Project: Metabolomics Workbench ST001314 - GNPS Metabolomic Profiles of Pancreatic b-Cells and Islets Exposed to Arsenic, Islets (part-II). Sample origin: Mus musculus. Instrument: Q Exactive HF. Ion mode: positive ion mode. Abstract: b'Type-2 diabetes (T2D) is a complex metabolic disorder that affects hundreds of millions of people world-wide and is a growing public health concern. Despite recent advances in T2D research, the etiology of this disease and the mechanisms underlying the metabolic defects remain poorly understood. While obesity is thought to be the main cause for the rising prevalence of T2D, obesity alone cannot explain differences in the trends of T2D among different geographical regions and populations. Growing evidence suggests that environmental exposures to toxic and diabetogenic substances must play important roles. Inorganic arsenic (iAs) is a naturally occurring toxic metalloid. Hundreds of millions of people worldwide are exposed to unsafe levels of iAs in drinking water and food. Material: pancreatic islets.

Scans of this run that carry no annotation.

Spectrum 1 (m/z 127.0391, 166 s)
(80.9923, 3)
(81.0691, 4)
(82.0643, 4)
(95.0079, 4)
(97.0068, 5)
(99.0033, 23)
(109.0270, 6)
(111.0217, 5)
(113.0188, 100)
(127.0352, 61)

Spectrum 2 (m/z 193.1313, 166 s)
(84.9597, 18)
(116.9756, 38)
(132.9707, 69)
(135.0440, 100)
(147.9661, 18)
(150.9807, 26)
(160.9656, 37)
(164.9796, 27)
(165.0086, 26)
(178.9737, 37)

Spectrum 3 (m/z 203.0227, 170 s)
(84.9594, 5)
(86.0963, 11)
(152.9850, 4)
(170.9947, 29)
(171.0621, 5)
(173.0027, 6)
(174.9836, 7)
(184.9709, 3)
(185.0053, 9)
(189.0035, 100)

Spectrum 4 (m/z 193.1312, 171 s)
(84.9599, 21)
(116.9755, 37)
(132.9710, 63)
(135.0440, 100)
(147.9650, 19)
(148.9643, 18)
(150.9810, 20)
(160.9656, 35)
(164.9801, 27)
(178.9731, 37)

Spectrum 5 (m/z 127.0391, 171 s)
(57.0446, 4)
(80.9922, 4)
(81.0688, 4)
(82.0640, 4)
(95.0076, 5)
(97.0067, 5)
(99.0031, 19)
(109.0268, 4)
(111.0220, 5)
(113.0188, 100)

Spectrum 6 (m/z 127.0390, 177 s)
(57.0448, 3)
(81.0691, 3)
(82.0647, 3)
(95.0078, 6)
(97.0065, 5)
(99.0032, 20)
(109.0276, 6)
(111.0223, 5)
(113.0189, 100)
(127.0353, 60)

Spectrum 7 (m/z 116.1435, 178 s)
(56.9650, 2)
(70.0653, 2)
(71.9518, 3)
(74.0963, 3)
(84.9596, 100)
(88.0754, 2)
(102.9701, 17)
(116.1433, 11)

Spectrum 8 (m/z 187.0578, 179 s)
(80.9450, 24)
(116.9660, 37)
(130.9817, 14)
(131.9531, 14)
(144.9606, 10)
(144.9971, 32)
(154.9832, 15)
(159.9843, 19)
(172.9920, 100)
(187.0564, 33)

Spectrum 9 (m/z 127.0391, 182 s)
(57.0447, 2)
(80.9921, 3)
(81.0690, 3)
(82.0643, 3)
(95.0073, 5)
(97.0068, 4)
(99.0033, 21)
(109.0271, 5)
(111.0223, 5)
(113.0188, 100)

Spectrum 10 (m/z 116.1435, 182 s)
(56.9649, 2)
(70.0654, 3)
(71.9519, 4)
(74.0965, 4)
(84.9597, 100)
(88.0760, 2)
(102.9703, 17)
(116.1434, 13)

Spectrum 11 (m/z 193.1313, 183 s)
(116.9763, 53)
(132.9717, 97)
(135.0439, 100)
(146.9675, 27)
(148.9645, 30)
(150.9818, 32)
(160.9659, 56)
(164.9801, 31)
(165.0077, 28)
(178.9775, 70)

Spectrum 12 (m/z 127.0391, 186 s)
(57.0446, 3)
(80.9924, 2)
(81.0692, 4)
(82.0644, 4)
(95.0077, 6)
(97.0064, 4)
(99.0031, 22)
(109.0273, 4)
(111.0222, 5)
(113.0189, 100)

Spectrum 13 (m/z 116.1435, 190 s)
(56.9651, 2)
(70.0652, 2)
(71.9519, 4)
(74.0964, 4)
(84.9596, 100)
(88.0756, 2)
(102.9701, 17)
(116.1433, 14)

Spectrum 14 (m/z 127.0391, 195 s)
(80.9925, 2)
(81.0691, 2)
(82.0642, 3)
(95.0078, 5)
(97.0069, 3)
(99.0032, 20)
(109.0274, 4)
(111.0222, 6)
(113.0189, 100)
(127.0352, 55)

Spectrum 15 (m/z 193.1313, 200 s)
(84.9594, 25)
(116.9767, 50)
(132.9724, 100)
(135.0440, 71)
(147.9661, 32)
(148.9651, 31)
(150.9780, 28)
(160.9654, 61)
(164.9789, 32)
(178.9766, 75)

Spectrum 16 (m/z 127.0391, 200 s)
(80.9924, 3)
(81.0330, 2)
(82.0645, 3)
(95.0082, 6)
(97.0069, 3)
(99.0033, 21)
(109.0276, 4)
(111.0224, 5)
(113.0189, 100)
(127.0352, 52)

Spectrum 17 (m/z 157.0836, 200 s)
(84.9596, 23)
(88.9525, 100)
(92.9493, 14)
(106.9633, 17)
(112.9664, 16)
(114.9708, 15)
(128.9867, 22)
(129.9861, 13)
(143.0007, 16)
(144.0014, 10)

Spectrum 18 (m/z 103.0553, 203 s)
(56.9424, 10)
(58.0653, 100)
(71.9524, 5)
(72.9370, 75)
(85.9633, 21)
(86.0607, 9)
(86.9547, 8)
(86.9924, 7)
(90.9475, 41)
(91.0576, 7)

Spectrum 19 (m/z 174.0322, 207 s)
(98.9592, 10)
(114.9639, 9)
(116.9661, 8)
(117.9661, 10)
(131.9822, 11)
(132.0807, 11)
(145.9979, 8)
(159.0150, 12)
(160.0140, 100)
(161.0103, 37)

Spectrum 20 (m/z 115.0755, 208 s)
(64.9273, 33)
(69.0334, 41)
(69.0698, 97)
(70.0650, 86)
(74.0968, 48)
(83.0481, 37)
(87.0440, 69)
(87.0549, 34)
(88.0758, 100)
(97.0648, 41)

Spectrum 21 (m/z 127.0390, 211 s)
(57.0446, 2)
(80.9923, 3)
(81.0694, 2)
(95.0083, 5)
(97.0069, 3)
(99.0032, 21)
(109.0277, 5)
(110.0227, 2)
(111.0232, 6)
(113.0189, 100)

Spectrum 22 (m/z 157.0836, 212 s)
(84.9597, 21)
(88.9525, 100)
(92.9496, 16)
(106.9631, 18)
(112.9661, 15)
(114.9709, 13)
(128.9866, 23)
(129.9860, 11)
(142.9373, 12)
(143.0012, 16)

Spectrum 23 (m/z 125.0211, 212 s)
(78.9979, 5)
(79.0547, 7)
(80.0498, 3)
(88.9525, 35)
(92.8999, 5)
(93.0127, 15)
(97.0073, 19)
(97.0282, 4)
(106.9619, 5)
(111.0231, 100)

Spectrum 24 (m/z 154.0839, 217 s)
(84.9597, 40)
(85.9630, 28)
(86.9542, 10)
(90.9031, 12)
(90.9475, 16)
(99.0033, 11)
(108.9585, 9)
(113.0188, 100)
(140.9397, 12)
(141.0130, 58)

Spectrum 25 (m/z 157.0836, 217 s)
(84.9597, 21)
(88.9525, 100)
(92.9005, 12)
(92.9495, 13)
(106.9630, 19)
(112.9663, 13)
(128.9867, 18)
(129.9860, 12)
(143.0004, 13)
(157.0805, 42)

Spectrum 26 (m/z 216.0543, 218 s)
(84.9596, 65)
(102.9706, 8)
(116.1074, 3)
(156.0338, 4)
(157.0262, 3)
(184.0279, 41)
(185.0069, 3)
(202.0384, 100)
(202.9639, 3)
(203.0172, 9)

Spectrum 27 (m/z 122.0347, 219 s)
(88.9530, 35)
(93.0132, 11)
(94.1146, 6)
(96.0439, 16)
(97.0073, 21)
(107.9869, 5)
(111.0232, 100)

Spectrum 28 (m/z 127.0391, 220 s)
(57.0449, 2)
(80.9931, 2)
(81.0691, 2)
(82.0646, 2)
(95.0074, 5)
(97.0066, 3)
(99.0033, 21)
(109.0269, 4)
(111.0234, 6)
(113.0188, 100)

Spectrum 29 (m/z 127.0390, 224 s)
(80.9924, 3)
(81.0692, 2)
(95.0082, 6)
(97.0066, 3)
(99.0031, 20)
(109.0276, 3)
(111.0220, 5)
(113.0188, 100)
(113.0455, 2)
(125.0386, 2)

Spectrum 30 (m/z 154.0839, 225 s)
(84.9597, 39)
(85.9631, 26)
(86.9542, 11)
(90.9031, 12)
(90.9478, 14)
(99.0032, 10)
(104.9630, 8)
(113.0189, 100)
(140.9401, 11)
(141.0131, 59)

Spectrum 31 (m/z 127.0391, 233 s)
(80.9922, 4)
(81.0696, 3)
(82.0648, 2)
(85.0278, 3)
(95.0081, 7)
(97.0069, 4)
(99.0032, 20)
(109.0275, 3)
(111.0227, 5)
(113.0189, 100)

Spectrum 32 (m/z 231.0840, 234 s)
(84.9597, 10)
(183.9119, 20)
(184.9682, 6)
(188.9259, 6)
(198.9871, 17)
(201.9225, 14)
(203.0197, 7)
(217.0328, 6)
(217.9536, 13)
(231.0836, 100)

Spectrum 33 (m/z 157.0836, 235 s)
(84.9595, 18)
(88.9525, 100)
(92.9496, 17)
(106.9629, 20)
(112.9659, 10)
(114.9711, 9)
(128.9866, 15)
(129.9852, 8)
(142.9373, 10)
(143.0023, 12)

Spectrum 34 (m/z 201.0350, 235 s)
(106.9436, 17)
(108.9589, 26)
(144.0132, 39)
(144.9971, 46)
(154.9648, 30)
(159.0128, 82)
(172.9499, 15)
(182.9031, 16)
(186.9647, 19)
(187.0192, 100)

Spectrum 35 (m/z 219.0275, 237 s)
(84.9599, 9)
(172.9494, 10)
(175.0015, 18)
(186.9968, 14)
(190.9559, 5)
(190.9961, 16)
(203.1426, 7)
(205.0108, 100)
(206.9801, 6)
(219.0235, 9)

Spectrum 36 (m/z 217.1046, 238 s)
(84.9591, 6)
(173.0027, 7)
(185.0087, 17)
(189.0008, 9)
(198.9857, 4)
(199.0230, 4)
(202.9634, 11)
(203.0170, 47)
(204.0184, 4)
(217.1043, 100)

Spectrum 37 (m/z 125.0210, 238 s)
(78.9962, 5)
(85.8919, 2)
(88.9525, 22)
(92.9498, 4)
(93.0126, 11)
(97.0076, 15)
(97.0638, 5)
(106.9632, 4)
(111.0230, 100)

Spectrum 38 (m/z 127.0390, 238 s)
(57.0453, 2)
(80.9925, 3)
(81.0700, 2)
(82.0646, 2)
(95.0084, 7)
(97.0068, 3)
(99.0032, 20)
(109.0275, 2)
(111.0223, 5)
(113.0188, 100)

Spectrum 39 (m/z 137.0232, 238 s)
(74.0963, 55)
(84.9596, 100)
(88.9523, 39)
(96.0776, 3)
(102.9698, 22)
(106.9631, 6)
(111.0241, 12)
(112.9646, 3)
(114.0892, 11)
(120.9814, 6)

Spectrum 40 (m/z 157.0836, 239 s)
(84.9597, 15)
(88.9524, 100)
(92.9498, 18)
(106.9631, 18)
(112.9658, 11)
(114.9703, 12)
(128.9863, 21)
(129.9859, 11)
(142.9378, 11)
(143.0005, 14)

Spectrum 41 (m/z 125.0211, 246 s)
(78.9980, 4)
(79.0545, 4)
(88.9529, 22)
(93.0123, 13)
(97.0075, 22)
(97.0283, 4)
(97.0641, 3)
(106.9628, 4)
(108.0441, 3)
(111.0232, 100)

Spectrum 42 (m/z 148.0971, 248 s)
(84.9596, 100)
(88.0757, 4)
(97.0074, 3)
(102.9700, 18)
(106.9921, 4)
(111.0231, 10)
(120.9803, 5)
(121.0270, 4)
(125.0026, 7)
(148.0943, 3)

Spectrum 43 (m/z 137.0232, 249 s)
(74.0964, 57)
(84.9597, 100)
(88.9527, 37)
(93.0702, 4)
(96.0777, 5)
(102.9703, 22)
(106.9630, 6)
(111.0235, 13)
(114.0886, 11)
(120.9806, 7)

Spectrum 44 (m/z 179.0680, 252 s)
(84.9597, 28)
(90.9479, 40)
(104.9633, 50)
(118.9427, 34)
(119.0181, 21)
(122.9740, 20)
(132.9583, 27)
(136.9527, 30)
(150.9693, 29)
(179.0643, 100)

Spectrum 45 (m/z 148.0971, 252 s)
(84.9597, 100)
(88.0756, 3)
(97.0075, 3)
(102.9700, 18)
(106.9918, 3)
(111.0232, 9)
(120.9808, 4)
(121.0266, 4)
(125.0027, 7)
(139.0163, 2)

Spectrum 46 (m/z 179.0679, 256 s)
(72.9371, 19)
(84.9598, 29)
(90.9475, 38)
(104.9632, 44)
(118.9426, 30)
(122.9740, 18)
(132.9582, 24)
(136.9532, 33)
(150.9680, 29)
(179.0643, 100)

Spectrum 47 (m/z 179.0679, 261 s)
(72.9370, 16)
(84.9595, 32)
(90.9476, 41)
(104.9632, 42)
(118.9424, 29)
(122.9743, 19)
(132.9586, 23)
(136.9526, 30)
(150.9677, 31)
(179.0647, 100)

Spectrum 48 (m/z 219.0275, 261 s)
(84.9597, 6)
(172.9537, 9)
(175.0014, 17)
(186.9938, 14)
(187.0345, 13)
(190.9962, 17)
(191.0599, 6)
(203.1434, 5)
(205.0104, 100)
(216.9404, 6)

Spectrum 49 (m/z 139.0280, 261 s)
(74.0964, 69)
(84.9597, 100)
(88.9525, 42)
(96.0779, 4)
(102.9702, 21)
(106.9629, 9)
(111.0234, 12)
(112.9650, 4)
(114.0887, 16)
(120.9806, 7)

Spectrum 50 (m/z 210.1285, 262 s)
(122.0900, 4)
(148.1056, 8)
(149.0785, 13)
(150.0849, 50)
(151.0910, 24)
(163.1167, 5)
(164.1235, 5)
(191.0891, 27)
(192.0953, 100)
(193.1013, 47)

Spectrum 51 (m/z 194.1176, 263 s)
(84.9597, 6)
(123.0957, 6)
(124.0998, 12)
(148.1042, 5)
(149.1106, 4)
(150.0852, 9)
(150.1154, 19)
(151.0909, 30)
(152.0942, 100)
(175.0881, 5)

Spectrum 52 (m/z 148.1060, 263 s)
(84.9597, 19)
(88.0761, 1)
(102.9702, 2)
(106.9918, 1)
(111.0230, 1)
(120.0916, 1)
(121.0825, 13)
(125.0023, 1)
(146.0906, 1)
(148.1056, 100)

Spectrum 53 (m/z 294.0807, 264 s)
(56.9650, 6)
(84.9596, 6)
(178.0478, 8)
(179.0534, 7)
(248.0760, 10)
(265.0792, 39)
(266.0854, 100)
(283.0899, 13)
(284.0959, 35)
(294.0804, 7)

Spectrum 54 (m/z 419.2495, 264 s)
(148.1055, 3)
(149.0783, 4)
(150.0849, 21)
(151.0910, 10)
(164.1233, 3)
(191.0891, 25)
(192.0954, 100)
(193.1013, 48)
(210.1281, 67)
(211.1313, 4)

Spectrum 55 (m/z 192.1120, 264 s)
(122.0899, 15)
(123.0958, 4)
(146.0903, 2)
(147.0977, 3)
(148.1055, 19)
(149.1113, 5)
(150.0849, 100)
(151.0907, 31)
(173.0786, 4)
(174.0847, 4)

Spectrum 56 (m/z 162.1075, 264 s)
(84.9595, 51)
(102.9690, 15)
(120.9793, 5)
(133.0837, 7)
(134.0912, 9)
(135.0985, 43)
(136.1057, 39)
(144.0779, 4)
(145.0835, 5)
(162.1087, 100)

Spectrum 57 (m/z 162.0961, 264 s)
(72.9370, 26)
(74.9527, 25)
(88.9683, 58)
(90.9476, 18)
(104.9632, 100)
(105.9345, 27)
(132.9581, 37)
(136.1056, 66)
(137.1117, 90)
(150.9684, 23)

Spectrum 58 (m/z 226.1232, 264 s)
(134.0899, 12)
(135.0964, 7)
(136.0692, 8)
(161.1034, 6)
(162.0836, 25)
(163.0906, 13)
(179.1114, 52)
(180.1177, 100)
(181.1237, 4)
(226.1230, 61)

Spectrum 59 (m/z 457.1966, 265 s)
(248.0737, 12)
(265.0793, 67)
(266.0856, 100)
(267.0910, 32)
(283.0899, 21)
(284.0966, 33)
(411.1674, 12)
(438.1566, 12)
(439.1634, 15)
(455.1823, 15)

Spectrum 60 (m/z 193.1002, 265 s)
(84.9596, 6)
(123.0955, 7)
(124.0997, 12)
(148.1047, 6)
(149.1102, 4)
(150.0853, 11)
(150.1156, 18)
(151.0909, 31)
(152.0941, 100)
(175.0876, 5)
